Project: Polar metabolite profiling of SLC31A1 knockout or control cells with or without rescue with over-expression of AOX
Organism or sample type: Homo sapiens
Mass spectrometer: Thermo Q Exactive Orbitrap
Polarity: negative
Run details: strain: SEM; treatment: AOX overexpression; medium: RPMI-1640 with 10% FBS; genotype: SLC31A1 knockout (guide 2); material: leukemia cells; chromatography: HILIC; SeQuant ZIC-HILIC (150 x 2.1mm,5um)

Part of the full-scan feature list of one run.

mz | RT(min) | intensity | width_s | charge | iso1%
244.974 | 4.40 | 7.7e6 | 98 | - | -
228.979 | 4.40 | 7.5e6 | 91 | - | -
171.015 | 4.40 | 6.5e6 | 98 | - | -
120.999 | 4.40 | 5.0e6 | 34 | - | -
258.096 | 4.42 | 5.4e6 | 11 | - | -
395.914 | 4.44 | 1.7e6 | 6 | - | -
230.990 | 4.45 | 4.1e7 | 102 | - | -
199.010 | 4.45 | 1.7e7 | 102 | - | -
257.970 | 4.45 | 1.7e7 | 55 | - | -
153.993 | 4.45 | 1.1e7 | 10 | - | -
154.996 | 4.45 | 3.3e6 | 12 | - | -
138.991 | 4.45 | 2.8e6 | 10 | - | -
243.986 | 4.45 | 2.6e6 | 40 | - | -
205.974 | 4.45 | 2.4e6 | 56 | - | -
200.983 | 4.45 | 2.1e6 | 9 | - | -
110.991 | 4.47 | 3.6e7 | 15 | - | -
351.979 | 4.47 | 2.2e7 | 101 | 1 | 14
201.992 | 4.47 | 8.5e6 | 104 | - | -
258.000 | 4.47 | 7.4e6 | 7 | - | -
94.996 | 4.47 | 4.1e6 | 6 | - | -
261.974 | 4.47 | 3.6e6 | 6 | - | -
140.990 | 4.47 | 1.9e6 | 6 | - | -
257.875 | 4.50 | 4.3e6 | 9 | - | -
258.019 | 4.52 | 3.3e6 | 29 | - | -
242.982 | 4.52 | 1.9e7 | 105 | - | -
153.993 | 4.52 | 9.5e6 | 4 | - | -
197.977 | 4.52 | 2.2e6 | 6 | - | -
379.008 | 4.52 | 1.9e6 | 6 | - | -
394.763 | 4.54 | 2.9e6 | 9 | - | -
396.022 | 4.54 | 1.7e6 | 6 | - | -
106.996 | 4.55 | 5.5e6 | 16 | - | -
261.995 | 4.55 | 5.1e6 | 70 | - | -
198.002 | 4.55 | 4.2e6 | 56 | - | -
258.999 | 4.55 | 2.6e6 | 30 | - | -
395.008 | 4.57 | 7.6e6 | 44 | - | -
307.015 | 4.57 | 1.9e6 | 21 | - | -
139.989 | 4.57 | 2.8e7 | 107 | - | -
226.009 | 4.57 | 5.1e6 | 101 | - | -
111.994 | 4.57 | 2.9e6 | 13 | - | -
257.954 | 4.59 | 1.0e7 | 7 | - | -
87.997 | 4.60 | 4.2e6 | 15 | - | -
201.002 | 4.60 | 2.6e6 | 12 | - | -
230.995 | 4.60 | 1.9e6 | 6 | - | -
156.001 | 4.60 | 1.9e6 | 6 | - | -
795.943 | 4.60 | 1.7e6 | 6 | - | -
108.003 | 4.60 | 1.6e6 | 15 | - | -
257.938 | 4.62 | 2.8e6 | 31 | - | -
394.883 | 4.62 | 2.4e6 | 3 | - | -
304.978 | 4.62 | 8.6e6 | 83 | - | -
395.166 | 4.62 | 2.2e6 | 9 | - | -
395.051 | 4.64 | 2.0e6 | 6 | - | -
213.992 | 4.65 | 2.5e7 | 108 | - | -
140.982 | 4.65 | 1.8e7 | 75 | - | -
153.993 | 4.65 | 1.2e7 | 10 | - | -
123.999 | 4.65 | 8.7e6 | 75 | - | -
216.979 | 4.65 | 7.0e6 | 107 | - | -
106.996 | 4.65 | 5.5e6 | 9 | - | -
214.987 | 4.65 | 5.1e6 | 59 | - | -
174.002 | 4.65 | 3.4e6 | 64 | - | -
258.087 | 4.65 | 3.4e6 | 9 | - | -
235.977 | 4.65 | 2.0e6 | 39 | - | -
88.107 | 4.65 | 1.8e6 | 19 | - | -
257.967 | 4.67 | 2.0e7 | 107 | - | -
232.974 | 4.67 | 1.8e7 | 105 | - | -
123.994 | 4.67 | 5.4e6 | 99 | - | -
394.759 | 4.67 | 4.6e6 | 24 | - | -
201.021 | 4.67 | 4.3e6 | 21 | - | -
177.979 | 4.67 | 3.9e6 | 87 | - | -
225.997 | 4.67 | 3.3e6 | 18 | - | -
306.967 | 4.67 | 3.2e6 | 6 | - | -
123.986 | 4.67 | 3.2e6 | 59 | - | -
153.989 | 4.67 | 2.7e6 | 15 | - | -
198.014 | 4.67 | 2.2e6 | 12 | - | -
196.979 | 4.70 | 2.1e7 | 108 | - | -
308.991 | 4.70 | 7.8e6 | 86 | - | -
257.873 | 4.70 | 7.7e6 | 24 | - | -
87.996 | 4.70 | 3.8e6 | 6 | - | -
395.942 | 4.70 | 1.9e6 | 6 | - | -
258.010 | 4.72 | 8.9e6 | 16 | - | -
138.986 | 4.72 | 3.8e8 | 81 | - | -
303.975 | 4.72 | 4.9e7 | 103 | - | -
198.990 | 4.72 | 1.2e7 | 108 | - | -
154.985 | 4.72 | 1.1e7 | 96 | - | -
394.987 | 4.72 | 9.0e6 | 9 | - | -
199.983 | 4.72 | 7.1e6 | 104 | - | -
204.979 | 4.72 | 6.5e6 | 95 | - | -
171.988 | 4.72 | 6.3e6 | 108 | - | -
395.176 | 4.72 | 4.4e6 | 8 | - | -
184.023 | 4.72 | 2.8e6 | 19 | - | -
394.747 | 4.74 | 2.3e6 | 4 | - | -
352.971 | 4.75 | 1.5e7 | 102 | - | -
107.991 | 4.75 | 7.9e6 | 120 | - | -
175.010 | 4.75 | 6.3e6 | 96 | - | -
232.986 | 4.75 | 3.7e6 | 35 | - | -
257.865 | 4.75 | 3.2e6 | 12 | - | -
215.988 | 4.75 | 2.7e6 | 28 | - | -
140.991 | 4.75 | 2.1e6 | 9 | - | -
229.016 | 4.75 | 2.0e6 | 12 | - | -
260.980 | 4.77 | 3.2e7 | 105 | - | -
231.990 | 4.77 | 2.6e7 | 100 | - | -
227.005 | 4.77 | 1.8e7 | 102 | - | -
153.993 | 4.77 | 1.2e7 | 7 | - | -
262.988 | 4.77 | 3.4e6 | 83 | - | -
257.945 | 4.79 | 3.9e6 | 46 | - | -
277.991 | 4.79 | 3.0e6 | 6 | - | -
394.992 | 4.79 | 1.4e7 | 104 | - | -
257.963 | 4.79 | 7.6e6 | 24 | - | -
277.975 | 4.79 | 6.2e6 | 85 | - | -
138.991 | 4.79 | 3.4e6 | 47 | - | -
278.983 | 4.79 | 3.3e6 | 44 | - | -
154.003 | 4.79 | 3.0e6 | 7 | - | -
205.974 | 4.79 | 2.7e6 | 7 | - | -
274.980 | 4.81 | 8.5e6 | 93 | - | -
307.015 | 4.81 | 1.9e6 | 12 | - | -
155.993 | 4.82 | 1.8e7 | 104 | - | -
153.991 | 4.82 | 1.0e7 | 6 | - | -
151.981 | 4.82 | 9.1e6 | 43 | - | -
124.987 | 4.82 | 4.6e6 | 70 | - | -
154.996 | 4.82 | 4.0e6 | 24 | - | -
234.985 | 4.82 | 2.8e6 | 6 | - | -
111.994 | 4.82 | 2.6e6 | 24 | - | -
197.977 | 4.82 | 2.5e6 | 9 | - | -
301.012 | 4.84 | 7.0e6 | 96 | 1 | 26
189.992 | 4.84 | 3.7e6 | 43 | - | -
201.002 | 4.84 | 1.9e6 | 16 | - | -
258.010 | 4.86 | 9.4e6 | 15 | - | -
307.023 | 4.86 | 3.3e6 | 99 | - | -
394.882 | 4.86 | 3.3e6 | 13 | - | -
395.968 | 4.87 | 3.7e8 | 101 | - | -
155.000 | 4.87 | 2.7e7 | 105 | - | -
261.980 | 4.87 | 2.6e7 | 104 | - | -
94.996 | 4.87 | 4.6e6 | 16 | - | -
395.020 | 4.89 | 1.2e7 | 37 | 1 | 18
257.982 | 4.89 | 2.8e9 | 107 | 1 | 14
229.987 | 4.89 | 3.4e8 | 103 | - | -
122.991 | 4.89 | 6.0e7 | 115 | - | -
260.992 | 4.89 | 3.4e7 | 103 | - | -
153.993 | 4.89 | 9.8e6 | 4 | - | -
123.999 | 4.89 | 9.2e6 | 15 | - | -
398.967 | 4.89 | 5.6e6 | 24 | - | -
395.000 | 4.89 | 4.9e6 | 28 | - | -
353.975 | 4.89 | 2.2e6 | 7 | - | -
243.985 | 4.89 | 2.1e6 | 10 | - | -
138.968 | 4.89 | 1.8e6 | 7 | - | -
308.981 | 4.92 | 5.3e7 | 101 | - | -
172.023 | 4.92 | 9.9e6 | 102 | - | -
87.996 | 4.92 | 4.7e6 | 15 | - | -
396.961 | 4.94 | 1.9e8 | 101 | - | -
394.912 | 4.94 | 1.1e7 | 5 | - | -
398.959 | 4.94 | 6.4e6 | 43 | - | -
306.949 | 4.94 | 2.8e6 | 104 | - | -
790.943 | 4.94 | 3.3e8 | 71 | 1 | 34
87.885 | 4.94 | 1.6e7 | 56 | - | -
87.884 | 4.94 | 4.9e6 | 56 | - | -
277.995 | 4.94 | 4.6e6 | 70 | - | -
306.986 | 4.97 | 5.7e8 | 104 | - | -
153.997 | 4.97 | 4.0e8 | 105 | - | -
276.988 | 4.97 | 3.1e7 | 98 | - | -
138.020 | 4.97 | 2.8e7 | 111 | 1 | 10
200.018 | 4.97 | 2.4e7 | 105 | - | -
394.939 | 4.97 | 1.7e7 | 104 | - | -
394.944 | 4.97 | 1.4e7 | 101 | - | -
214.995 | 4.97 | 4.2e6 | 96 | - | -
154.996 | 4.97 | 3.6e6 | 9 | - | -
245.982 | 4.99 | 9.6e6 | 96 | - | -
169.992 | 4.99 | 1.2e8 | 110 | 1 | 9
275.980 | 4.99 | 5.6e7 | 104 | - | -
140.982 | 4.99 | 1.8e7 | 19 | - | -
256.974 | 4.99 | 5.2e6 | 65 | - | -
139.985 | 4.99 | 3.7e6 | 43 | - | -
258.026 | 4.99 | 3.0e6 | 7 | - | -
205.974 | 4.99 | 2.3e6 | 18 | - | -
258.004 | 5.01 | 7.0e6 | 58 | - | -
258.097 | 5.01 | 3.5e6 | 7 | - | -
261.213 | 5.01 | 3.2e6 | 108 | - | -
394.966 | 5.02 | 2.3e9 | 101 | - | -
152.989 | 5.02 | 2.2e8 | 117 | 1 | 5
350.976 | 5.02 | 1.4e8 | 111 | - | -
197.987 | 5.02 | 1.3e8 | 110 | - | -
307.989 | 5.02 | 7.9e7 | 99 | - | -
257.963 | 5.02 | 8.7e6 | 9 | - | -
212.984 | 5.02 | 6.8e6 | 104 | - | -
98.743 | 5.02 | 4.7e6 | 104 | - | -
321.985 | 5.02 | 3.1e6 | 21 | - | -
212.018 | 5.02 | 3.1e6 | 43 | - | -
262.983 | 5.02 | 3.1e6 | 6 | - | -
234.970 | 5.02 | 2.0e6 | 27 | - | -
310.977 | 5.02 | 1.6e6 | 15 | - | -
397.964 | 5.04 | 2.9e7 | 101 | - | -
257.996 | 5.04 | 2.1e7 | 104 | - | -
205.987 | 5.04 | 1.1e7 | 108 | - | -
203.995 | 5.04 | 8.1e6 | 83 | - | -
309.985 | 5.04 | 7.7e6 | 81 | - | -
106.996 | 5.04 | 6.1e6 | 21 | - | -
307.004 | 5.04 | 4.1e6 | 6 | - | -
307.000 | 5.04 | 2.2e6 | 6 | - | -
243.985 | 5.04 | 2.1e6 | 6 | - | -
259.984 | 5.07 | 3.0e8 | 108 | - | -
273.977 | 5.07 | 5.9e7 | 107 | - | -
230.982 | 5.07 | 1.1e7 | 21 | - | -
